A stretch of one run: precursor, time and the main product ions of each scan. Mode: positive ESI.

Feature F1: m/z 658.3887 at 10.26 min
245.0529 <16>
255.1378 <22>
257.0784 <14>
261.1725 <15>
261.9816 <12>
275.1657 <13>
293.2008 <26>
305.2538 <12>
319.1910 <22>
321.1606 <28>
333.2119 <37>
337.1512 <13>
351.1840 <40>
361.2043 <59>
367.2058 <17>
377.1716 <12>
378.2055 <14>
379.1758 <95>
380.2004 <13>
413.8404 <26>
414.0974 <100>
415.1353 <30>
582.1735 <13>
600.2211 <25>
638.2554 <22>
639.0731 <12>
640.2502 <53>
641.1959 <24>

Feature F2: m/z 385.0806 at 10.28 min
161.1327 <5>
187.1120 <8>
213.1395 <5>
215.1444 <10>
243.0898 <7>
257.1066 <11>
267.1602 <9>
293.1974 <7>
295.1152 <6>
297.2477 <5>
311.2458 <6>
315.1755 <8>
321.3195 <13>
323.2256 <10>
324.1765 <5>
325.1406 <8>
327.2285 <5>
337.0793 <14>
338.2038 <5>
339.1887 <21>
347.1278 <6>
348.3361 <5>
349.1702 <19>
356.3028 <9>
365.2525 <100>
366.1423 <15>
367.1853 <55>
368.2444 <10>

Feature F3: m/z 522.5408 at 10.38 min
184.0763 <100>
185.0385 <4>
376.3968 <2>
383.7097 <2>
395.2286 <2>
451.2122 <12>
452.1718 <5>
504.2944 <74>
505.3030 <32>
506.2709 <8>
512.3052 <2>

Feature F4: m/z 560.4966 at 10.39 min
159.0645 <4>
177.0639 <12>
195.0492 <33>
196.0629 <3>
304.0007 <2>
322.0301 <21>
323.0488 <4>
348.2330 <7>
366.2511 <23>
367.2438 <5>
431.4384 <2>
445.3936 <2>
514.2209 <2>
525.2772 <2>
540.3678 <3>
542.2579 <100>
543.2505 <38>
544.2458 <5>

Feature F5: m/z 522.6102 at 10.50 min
184.0246 <23>
439.0858 <3>
504.3055 <100>
505.2968 <30>
506.3419 <2>

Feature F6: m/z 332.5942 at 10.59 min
147.0540 <2>
189.1134 <3>
205.1714 <2>
240.2675 <100>
241.2526 <15>
249.0310 <3>
257.1240 <3>
261.0139 <2>
262.1164 <3>
267.2275 <4>
275.1035 <3>
289.0819 <3>
295.0858 <4>
296.2746 <7>
302.9997 <2>
313.2052 <11>
314.2133 <31>
315.2759 <7>
316.1270 <4>

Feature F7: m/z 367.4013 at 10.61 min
119.1046 <10>
157.0960 <26>
171.1290 <9>
187.1759 <24>
211.1678 <10>
225.1415 <13>
227.1635 <100>
228.1136 <35>
229.0894 <30>
230.2283 <8>
239.1526 <11>
241.0609 <8>
251.1688 <11>
253.1927 <22>
255.2132 <9>
265.1638 <10>
267.2242 <23>
268.1407 <13>
271.1648 <12>
279.1187 <12>
285.1505 <12>
297.1624 <9>
307.1998 <14>
311.1989 <15>
321.1837 <80>
322.2457 <24>
323.2509 <8>
349.1932 <43>

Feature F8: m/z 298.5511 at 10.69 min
199.0519 <11>
253.2403 <19>
261.1468 <79>
268.1477 <100>
278.2718 <35>
279.2094 <48>
280.3151 <26>

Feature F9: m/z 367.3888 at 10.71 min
183.1098 <17>
187.1334 <44>
210.9726 <15>
215.0848 <13>
223.2512 <13>
225.1235 <34>
227.1483 <68>
228.1259 <22>
229.2121 <24>
236.2221 <19>
239.0980 <26>
241.0748 <30>
253.1519 <27>
255.2649 <41>
257.1997 <14>
265.1376 <13>
283.0838 <26>
297.1420 <18>
307.2340 <37>
309.1174 <13>
321.1865 <90>
322.2511 <35>
323.1964 <30>
324.2412 <26>
331.1307 <16>
348.1957 <19>
349.2055 <100>
350.2067 <26>

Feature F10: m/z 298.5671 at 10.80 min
107.0530 <3>
109.1147 <5>
127.0846 <6>
135.0850 <2>
148.9941 <4>
159.1472 <5>
163.1163 <4>
165.0479 <5>
178.9407 <3>
179.1836 <3>
181.1464 <5>
183.1685 <24>
191.0530 <3>
219.2397 <3>
238.9906 <16>
243.1467 <7>
252.2243 <6>
257.1161 <4>
259.8333 <3>
261.1656 <18>
263.1748 <8>
268.1483 <9>
268.3352 <8>
270.2908 <3>
279.1718 <100>
280.1086 <33>

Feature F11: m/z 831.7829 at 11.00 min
267.1416 <3>
268.0712 <4>
269.0807 <7>
375.2214 <3>
417.1731 <21>
418.1362 <3>
419.1976 <100>
420.2125 <18>
435.1580 <51>
436.1418 <9>
570.1714 <3>
637.2601 <15>
638.3646 <2>
681.2551 <2>
785.3231 <2>
787.4003 <4>
811.5077 <2>
812.5441 <2>
813.3564 <5>

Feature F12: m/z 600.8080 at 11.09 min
518.4916 <3>
536.5150 <3>
537.4590 <4>
546.4930 <100>
547.4753 <45>
548.4349 <10>
554.5419 <3>
564.4363 <77>
564.8743 <4>
565.4364 <31>
565.9243 <6>
566.4510 <8>
582.4499 <89>
583.4718 <21>
584.4117 <4>

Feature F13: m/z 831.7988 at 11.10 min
267.0624 <2>
268.0469 <3>
269.0837 <2>
375.1827 <4>
391.2077 <5>
417.2022 <13>
418.2223 <4>
419.1935 <100>
420.1880 <20>
433.1486 <2>
435.1714 <71>
436.2246 <10>
437.2353 <3>
458.9999 <2>
509.0434 <4>
510.2341 <2>
574.2485 <5>
575.3068 <2>
811.4699 <10>
812.3143 <12>
812.8656 <3>
813.3453 <5>
814.3499 <3>
829.4805 <3>

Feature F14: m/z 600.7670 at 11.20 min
415.2254 <2>
489.2012 <2>
508.3246 <2>
518.4464 <3>
536.4886 <4>
539.2789 <2>
546.4905 <100>
547.4918 <50>
548.4363 <10>
563.4953 <7>
564.4723 <83>
564.9797 <3>
565.4779 <46>
566.4955 <10>
581.4006 <13>
581.5812 <3>
582.4780 <97>
583.3942 <58>
584.3217 <13>

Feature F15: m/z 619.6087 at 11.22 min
239.0705 <2>
265.1133 <2>
323.2228 <2>
499.3362 <100>
500.3194 <29>
501.3042 <7>
539.3625 <13>
540.2603 <4>
599.9678 <2>
600.2704 <7>
601.2318 <2>

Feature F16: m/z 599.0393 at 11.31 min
518.4803 <5>
534.4869 <18>
535.5377 <11>
536.4569 <3>
546.4644 <48>
552.3975 <3>
562.4833 <83>
563.4596 <33>
564.4698 <49>
580.4380 <100>
581.4417 <40>
582.4324 <36>
582.8992 <2>

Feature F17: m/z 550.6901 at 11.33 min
167.0346 <6>
187.1466 <4>
226.0218 <4>
236.0609 <100>
237.0491 <20>
238.1095 <13>
271.0762 <4>
294.0998 <23>
295.1227 <7>
298.1720 <10>
340.1700 <10>
414.4910 <5>
423.2477 <4>
438.3386 <10>
448.3093 <9>
461.0219 <5>
466.2097 <4>
503.1560 <5>
504.3275 <13>
505.3480 <7>
506.4067 <8>
514.3803 <5>
515.2078 <4>
531.2457 <6>
532.2906 <20>
533.3641 <16>
534.2908 <10>
534.5594 <4>

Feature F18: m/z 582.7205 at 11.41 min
546.4836 <100>
547.4210 <46>
548.4564 <14>
554.4687 <2>
563.4514 <3>
564.4528 <57>
564.8777 <3>
565.0446 <2>
565.4330 <16>

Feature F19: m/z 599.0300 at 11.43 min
213.1037 <2>
302.1104 <3>
319.1697 <5>
409.0742 <3>
410.2232 <2>
492.1782 <2>
508.3256 <3>
518.3558 <5>
534.5123 <13>
535.4371 <5>
536.4832 <10>
546.4692 <100>
551.2137 <3>
552.2607 <4>
553.4266 <3>
554.2133 <2>
554.5300 <4>
561.5083 <4>
562.4791 <62>
563.1371 <6>
563.4353 <20>
564.4859 <93>
579.4041 <17>
580.4735 <79>
581.3914 <23>
582.4261 <99>
583.0590 <2>
583.2722 <2>

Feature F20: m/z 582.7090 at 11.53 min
535.4510 <9>
536.4473 <3>
546.4641 <39>
547.4606 <20>
548.4588 <4>
553.4780 <3>
563.4526 <100>
564.4257 <35>
564.8912 <2>
565.4675 <9>

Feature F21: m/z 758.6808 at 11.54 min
404.3457 <3>
420.3021 <27>
421.3362 <10>
422.3293 <10>
440.2263 <6>
478.3235 <2>
502.1651 <6>
680.4253 <4>
681.4141 <4>
698.4111 <2>
713.3337 <2>
720.3968 <2>
722.3861 <3>
723.4094 <2>
738.4697 <10>
739.4213 <6>
740.4139 <100>
741.3979 <43>
742.4540 <8>

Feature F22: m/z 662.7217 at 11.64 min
196.0948 <4>
218.1009 <12>
218.9997 <3>
236.0769 <2>
336.1467 <77>
337.1279 <14>
354.1416 <10>
355.0293 <3>
449.2510 <30>
450.2828 <3>
467.1490 <3>
543.2721 <2>
549.2347 <100>
550.2750 <31>
551.2488 <4>
552.2762 <2>
618.2731 <2>
643.2347 <2>

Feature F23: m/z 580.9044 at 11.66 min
340.2718 <2>
534.4977 <7>
535.3627 <4>
546.4599 <11>
552.4764 <4>
561.5928 <2>
562.4115 <100>
563.4412 <33>
564.3735 <7>

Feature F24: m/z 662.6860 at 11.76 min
218.0963 <19>
236.0949 <15>
277.1786 <25>
293.1867 <24>
295.2629 <25>
336.1371 <95>
337.1703 <16>
349.1472 <27>
365.2223 <18>
367.2646 <91>
385.2342 <53>
386.1130 <14>
419.2492 <27>
449.1682 <38>
543.3835 <44>
549.2347 <100>
550.2263 <39>
613.3449 <13>
617.2502 <20>
625.3823 <21>
626.2385 <16>
627.3020 <18>
628.5037 <14>
642.2139 <24>
643.4454 <96>
644.3655 <61>
645.3134 <30>
646.3961 <28>

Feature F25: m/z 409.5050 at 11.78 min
173.0963 <11>
199.0676 <17>
213.0527 <28>
223.0853 <10>
231.0494 <12>
239.1901 <12>
249.1319 <22>
265.1064 <16>
267.1547 <90>
268.1394 <46>
269.1757 <13>
277.1689 <11>
285.1306 <20>
293.1320 <11>
295.1501 <16>
309.1979 <37>
321.1925 <47>
322.2416 <14>
325.1862 <15>
334.2898 <13>
335.1604 <16>
363.1309 <10>
373.2466 <17>
382.3561 <12>
390.2201 <34>
391.2380 <99>
392.2921 <100>
393.2448 <16>

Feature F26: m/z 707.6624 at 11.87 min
209.0655 <3>
211.0364 <11>
227.0955 <8>
241.1394 <3>
293.1623 <46>
294.2109 <6>
378.2982 <3>
396.3525 <4>
397.1033 <4>
435.1759 <7>
437.1528 <39>
438.1506 <9>
519.2546 <100>
520.2802 <22>
521.2830 <25>
533.1777 <3>
585.4003 <3>
587.3228 <6>
602.4115 <3>
628.3489 <2>
663.4263 <4>
670.4095 <4>
688.2401 <6>
688.4699 <8>
689.3015 <7>
689.3952 <3>
690.4348 <11>
691.3138 <3>

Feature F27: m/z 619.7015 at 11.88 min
255.0217 <19>
255.2350 <14>
258.9283 <22>
294.2405 <11>
327.2426 <15>
340.2097 <13>
438.1612 <29>
439.0533 <13>
469.4904 <14>
488.3345 <14>
499.3096 <61>
505.2719 <16>
533.3344 <11>
536.4061 <11>
540.8655 <11>
560.2165 <100>
571.3042 <10>
572.0530 <13>
573.2603 <12>
575.1864 <20>
575.3318 <12>
576.2886 <11>
583.2377 <20>
600.3591 <42>
601.2616 <26>
602.4431 <11>
602.7441 <20>
609.0869 <10>

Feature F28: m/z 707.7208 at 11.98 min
211.0663 <14>
227.0884 <4>
267.1417 <4>
268.2943 <3>
284.3035 <3>
293.2056 <44>
294.1397 <8>
295.1543 <5>
393.1122 <5>
395.1099 <3>
435.1832 <12>
436.1542 <4>
437.1759 <65>
438.1841 <13>
446.2602 <5>
464.2734 <6>
517.2695 <9>
518.2594 <4>
519.2786 <100>
520.3091 <24>
521.2876 <34>
662.4304 <4>
670.4220 <4>
672.4414 <4>
687.4089 <5>
688.2689 <9>
689.4823 <7>
690.4581 <10>

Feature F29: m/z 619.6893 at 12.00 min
340.2315 <24>
358.3245 <10>
363.1993 <11>
437.2831 <8>
499.3425 <57>
500.2628 <22>
511.3833 <15>
528.2595 <42>
529.2417 <17>
536.2913 <8>
539.2896 <16>
554.1159 <8>
555.3130 <9>
560.2106 <100>
560.4360 <8>
561.2540 <31>
570.1892 <12>
572.1820 <25>
573.2419 <18>
574.3419 <8>
577.4363 <7>
582.3998 <31>
583.3007 <14>
586.3764 <7>
600.4208 <54>
601.2611 <28>
602.3761 <57>
603.5013 <15>

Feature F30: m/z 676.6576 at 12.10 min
218.0829 <15>
229.9618 <2>
232.0859 <9>
236.1675 <4>
250.0577 <4>
336.1591 <100>
337.1310 <20>
338.0596 <3>
338.2291 <2>
350.1570 <44>
351.1065 <8>
354.1554 <12>
355.1978 <3>
368.1032 <6>
449.2136 <16>
450.2057 <7>
463.2027 <33>
464.2007 <6>
481.3012 <3>
549.2650 <46>
550.2472 <9>
551.2327 <2>
563.2499 <95>
564.2833 <27>
565.1464 <4>
632.2815 <2>
657.4005 <5>

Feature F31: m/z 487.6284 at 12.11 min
145.1781 <19>
263.1781 <13>
305.0750 <34>
315.1700 <13>
347.2095 <25>
359.1724 <18>
384.1383 <29>
401.1611 <23>
415.1234 <15>
425.1395 <17>
426.3576 <35>
427.1891 <19>
430.3107 <16>
440.4026 <25>
441.2892 <21>
443.1999 <41>
444.3158 <42>
445.0787 <29>
451.2371 <21>
452.2187 <28>
453.2974 <23>
459.2934 <21>
468.3016 <100>
469.3991 <69>
470.2910 <39>
471.3733 <62>
477.3194 <16>
478.1353 <14>

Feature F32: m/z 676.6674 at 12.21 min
218.0723 <16>
232.0735 <6>
236.0751 <7>
250.1059 <7>
336.1632 <98>
337.1121 <8>
350.1573 <38>
351.2110 <7>
354.1769 <9>
419.1895 <6>
449.2967 <6>
463.2432 <29>
464.2336 <8>
481.2264 <9>
489.1932 <7>
519.2646 <8>
549.2300 <32>
550.2367 <12>
563.2610 <100>
564.2177 <16>
565.2725 <7>
616.4483 <9>
618.3195 <7>
640.3422 <7>
657.3943 <11>
658.4358 <21>
659.4120 <16>
660.3733 <10>

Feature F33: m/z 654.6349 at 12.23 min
196.0941 <32>
210.1335 <59>
214.1607 <36>
215.0371 <13>
228.1610 <31>
355.2274 <13>
399.1898 <13>
459.2258 <20>
481.2122 <12>
483.3182 <13>
493.3611 <15>
525.3474 <14>
541.2592 <20>
542.3458 <18>
593.3940 <16>
594.2917 <14>
609.3464 <13>
617.2728 <21>
618.4479 <21>
619.3243 <19>
623.2914 <14>
634.4264 <38>
635.3392 <100>
636.3934 <84>
636.5818 <15>
637.3005 <70>
637.5255 <23>
638.4136 <27>

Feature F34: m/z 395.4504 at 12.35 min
134.1444 <13>
173.0596 <17>
197.0100 <13>
207.0264 <25>
215.1951 <15>
225.0796 <29>
237.1166 <16>
243.1045 <21>
249.0780 <19>
251.0177 <19>
267.1077 <16>
269.2180 <26>
274.0249 <15>
293.0659 <25>
293.3278 <16>
307.1202 <51>
311.1545 <46>
311.3394 <23>
319.2542 <22>
321.2128 <14>
331.2916 <15>
348.2417 <20>
349.1942 <58>
361.6783 <13>
376.2432 <46>
377.1474 <100>
378.3524 <34>
393.4281 <13>

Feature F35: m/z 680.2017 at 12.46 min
223.1297 <4>
314.2583 <4>
332.2414 <4>
360.2906 <44>
361.2483 <7>
374.4024 <11>
401.3796 <3>
402.3520 <4>
406.1425 <6>
409.2114 <5>
418.3422 <100>
419.3314 <26>
420.3984 <5>
434.2935 <4>
436.3374 <42>
437.3257 <6>
547.2997 <5>
642.4357 <4>
643.4848 <5>
644.4335 <35>
645.4979 <7>
660.3613 <32>
661.4017 <11>
661.5659 <5>
662.3909 <95>
663.4297 <42>
678.4016 <27>
678.6366 <4>

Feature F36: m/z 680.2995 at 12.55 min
236.0888 <31>
360.2597 <21>
407.1580 <21>
409.2061 <77>
410.1573 <17>
418.3372 <58>
419.3337 <12>
436.2749 <15>
491.2533 <50>
492.2531 <16>
513.2961 <20>
515.2360 <15>
519.3058 <32>
560.4085 <14>
616.5816 <19>
621.3343 <11>
632.4302 <18>
635.2155 <19>
636.1816 <13>
642.1735 <16>
644.3624 <26>
645.1979 <18>
660.3967 <91>
661.3964 <100>
662.4102 <60>
663.3379 <42>
668.2007 <15>
678.4433 <24>

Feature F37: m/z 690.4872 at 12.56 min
218.0927 <8>
232.0968 <18>
233.0857 <4>
250.1304 <5>
293.2308 <3>
336.1589 <53>
337.1392 <10>
350.1763 <100>
351.1580 <24>
352.1549 <3>
354.1617 <4>
368.1779 <11>
463.2415 <27>
464.3484 <5>
477.2701 <15>
478.2138 <3>
503.3275 <11>
519.1501 <3>
563.2576 <95>
564.2379 <20>
577.2524 <56>
578.2398 <12>
646.3434 <5>
653.3787 <4>
670.3627 <9>
671.3825 <10>
672.4102 <9>
673.3038 <3>

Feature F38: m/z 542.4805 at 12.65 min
161.0659 <76>
163.1646 <11>
175.1841 <16>
177.0689 <10>
178.0639 <37>
186.1064 <12>
202.0989 <15>
208.0798 <32>
220.0966 <12>
230.0816 <13>
232.0791 <9>
243.2420 <9>
245.2415 <43>
246.1373 <14>
248.0169 <100>
249.0722 <14>
250.1064 <8>
261.2443 <14>
262.1126 <15>
263.2020 <90>
264.1871 <22>
282.1921 <9>
492.3194 <15>
493.2600 <13>
510.2780 <18>
511.1910 <11>
524.2828 <33>
525.3349 <9>

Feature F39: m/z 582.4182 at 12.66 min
199.0532 <4>
214.0232 <40>
214.9270 <9>
226.0403 <4>
227.0552 <10>
228.0151 <16>
230.0168 <5>
231.1321 <3>
242.0390 <6>
252.9419 <4>
262.0812 <3>
270.9990 <27>
274.0642 <3>
284.0807 <11>
302.0643 <100>
303.0366 <6>
461.2896 <5>
488.2725 <7>
522.2456 <4>
535.2765 <3>
537.4264 <4>
546.5858 <3>
562.4080 <9>
563.4231 <4>
564.2117 <11>
564.5690 <6>
565.4971 <5>
577.4163 <3>

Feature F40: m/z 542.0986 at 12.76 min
159.0304 <7>
161.0665 <40>
173.1851 <19>
178.0622 <15>
179.0594 <19>
187.0696 <10>
202.0213 <14>
208.0650 <17>
215.1375 <7>
219.0407 <7>
224.0084 <10>
230.0566 <8>
243.1872 <28>
245.1930 <8>
246.1042 <18>
248.0102 <53>
249.0309 <10>
259.1596 <13>
261.2130 <100>
262.1776 <12>
263.1532 <19>
264.0834 <13>
277.1204 <7>
280.0392 <15>
282.0903 <22>
317.0800 <7>
446.1960 <8>
523.3990 <8>

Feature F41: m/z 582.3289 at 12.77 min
213.9254 <22>
226.9973 <13>
270.0440 <16>
280.1989 <14>
281.2269 <15>
284.0568 <15>
302.0374 <47>
306.1808 <22>
322.2891 <17>
326.2057 <20>
371.2016 <17>
397.2912 <19>
488.2456 <15>
489.2585 <24>
521.2955 <18>
530.5209 <18>
531.2155 <18>
535.1276 <14>
537.3373 <30>
546.4608 <38>
547.5131 <15>
548.5228 <28>
562.2488 <24>
562.5369 <26>
563.2367 <57>
564.3890 <100>
565.4486 <37>
566.4323 <43>

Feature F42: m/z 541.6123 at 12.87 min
161.0672 <75>
178.0872 <22>
179.0540 <29>
187.0563 <27>
208.0511 <26>
239.1391 <17>
243.1989 <16>
248.0679 <74>
261.2252 <100>
262.1802 <25>
263.2101 <47>
264.1100 <18>
327.1306 <21>
411.2977 <16>
458.1368 <16>
465.2796 <17>
481.2588 <17>
482.3775 <20>
492.2577 <24>
495.3883 <19>
498.4596 <26>
505.3388 <26>
510.2915 <18>
522.3783 <65>
523.2811 <67>
524.2164 <38>
524.4178 <25>
525.3273 <39>

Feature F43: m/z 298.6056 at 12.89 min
110.0531 <22>
111.1471 <13>
158.9909 <18>
162.0531 <16>
173.1469 <32>
175.2010 <18>
183.2066 <29>
186.1797 <17>
197.0218 <14>
202.1467 <16>
202.8966 <11>
239.0777 <15>
241.1465 <12>
242.0843 <12>
252.9919 <11>
261.1696 <20>
263.3271 <18>
268.3026 <15>
269.2105 <13>
277.1156 <12>
278.2090 <17>
279.2449 <100>
287.9949 <31>
295.3059 <12>

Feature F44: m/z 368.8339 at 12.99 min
142.0531 <13>
143.1469 <16>
173.1736 <24>
187.1293 <28>
216.1467 <13>
217.1369 <18>
224.1372 <14>
227.1615 <15>
228.1852 <16>
239.1156 <13>
243.0928 <23>
255.0457 <29>
257.1503 <26>
268.3121 <13>
269.0874 <20>
279.1246 <22>
284.1156 <14>
291.1879 <13>
308.0538 <15>
321.1981 <31>
322.2106 <15>
323.2227 <15>
324.3853 <100>
328.2012 <20>
339.2312 <14>
349.2039 <61>
350.2108 <79>
351.1850 <51>

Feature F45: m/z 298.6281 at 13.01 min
112.8669 <27>
122.9911 <25>
131.1154 <34>
135.1451 <38>
142.9648 <26>
148.9590 <16>
155.0530 <22>
158.0528 <23>
185.0783 <26>
201.1131 <30>
213.1165 <60>
223.0218 <42>
226.9919 <71>
227.2394 <16>
228.2318 <16>
241.2369 <22>
243.1152 <27>
250.1368 <18>
252.1780 <27>
255.1519 <100>
257.8344 <15>
261.2565 <43>
270.0212 <17>
270.3382 <18>
279.0872 <47>
279.2956 <74>
280.1456 <61>
281.1204 <30>

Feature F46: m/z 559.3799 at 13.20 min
177.0592 <5>
199.0203 <5>
208.1469 <6>
214.0183 <11>
228.0530 <11>
230.0534 <7>
245.9705 <6>
270.9667 <7>
280.1157 <6>
302.0386 <8>
304.2719 <7>
349.0573 <6>
350.1781 <7>
357.2407 <9>
398.1723 <5>
407.1781 <7>
415.3656 <5>
439.3126 <100>
440.3062 <26>
459.3032 <5>
479.3344 <6>
480.2471 <8>
487.3987 <5>
515.4608 <12>
518.5665 <6>
540.4554 <8>
541.5195 <9>
542.2784 <7>

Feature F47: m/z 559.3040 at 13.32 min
195.0337 <2>
213.9853 <7>
227.1640 <2>
239.0332 <2>
243.0604 <3>
255.1052 <3>
265.0652 <3>
271.0453 <6>
283.9960 <3>
302.0333 <13>
304.0436 <3>
391.1639 <2>
435.3370 <3>
436.3823 <2>
439.3211 <100>
440.3463 <23>
441.3358 <4>
451.2960 <2>
455.3632 <3>
471.2130 <2>
479.2540 <16>
479.4432 <3>
480.3320 <9>
526.2795 <2>
527.4404 <3>
539.2341 <3>
540.2850 <3>

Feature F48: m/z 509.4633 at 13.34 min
143.1467 <16>
195.9280 <21>
197.0520 <100>
258.2097 <16>
271.0761 <37>
281.0220 <18>
300.2093 <41>
311.0532 <23>
341.0668 <17>
355.1780 <21>
366.0844 <16>
379.2993 <43>
382.2089 <16>
406.3319 <18>
410.2737 <17>
425.0216 <16>
445.0219 <31>
446.2359 <26>
459.1155 <18>
462.0116 <20>
463.2218 <32>
473.1311 <19>
475.4673 <16>
480.2534 <19>
487.4937 <17>
491.3627 <61>
492.2390 <40>
493.4076 <92>

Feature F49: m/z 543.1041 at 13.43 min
160.0399 <5>
161.0453 <49>
162.0086 <5>
178.0480 <21>
186.9129 <5>
188.0544 <7>
191.1328 <7>
202.0510 <7>
208.0442 <23>
220.0695 <5>
229.9999 <12>
231.0860 <6>
245.1937 <15>
246.1261 <8>
247.1592 <8>
247.9778 <100>
249.0046 <11>
261.2355 <5>
263.2247 <41>
264.1532 <8>
265.1906 <14>
279.2133 <5>
482.3146 <6>
483.2721 <5>
511.0858 <6>
513.1971 <6>
524.2287 <5>
526.0784 <5>

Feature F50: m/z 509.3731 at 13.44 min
227.0639 <31>
259.9952 <18>
283.0624 <37>
297.0238 <30>
364.2525 <17>
367.1501 <22>
377.3843 <16>
380.2144 <36>
382.0825 <18>
385.3821 <18>
388.4281 <21>
393.2083 <20>
409.2218 <22>
421.1389 <28>
425.8940 <19>
436.2446 <21>
445.0582 <23>
445.2881 <21>
448.2445 <61>
461.2854 <17>
463.2112 <78>
464.2297 <42>
465.2098 <20>
467.3954 <20>
490.3680 <34>
491.4117 <37>
492.3148 <62>
493.4090 <100>

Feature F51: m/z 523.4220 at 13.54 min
192.9588 <4>
208.9204 <8>
211.0429 <100>
245.1783 <11>
250.1158 <4>
265.0400 <17>
267.0992 <34>
268.0163 <4>
285.2450 <5>
313.2140 <9>
335.1794 <13>
353.2093 <5>
354.2102 <3>
364.0587 <5>
380.3345 <3>
397.1779 <6>
439.2068 <3>
462.2409 <4>
463.3785 <9>
477.2103 <7>
488.3342 <8>
490.3968 <8>
496.0849 <4>
504.3657 <8>
505.2170 <16>
505.4367 <7>
506.3342 <5>
507.3032 <9>

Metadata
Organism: Fungi
Mass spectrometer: amaZon X
Preparation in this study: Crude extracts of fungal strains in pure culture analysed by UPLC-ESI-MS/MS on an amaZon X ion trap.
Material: crude extract of pure fungal culture
Method: UPLC-ESI-MS/MS, amaZon X
Setting: root endosphere isolate
Project: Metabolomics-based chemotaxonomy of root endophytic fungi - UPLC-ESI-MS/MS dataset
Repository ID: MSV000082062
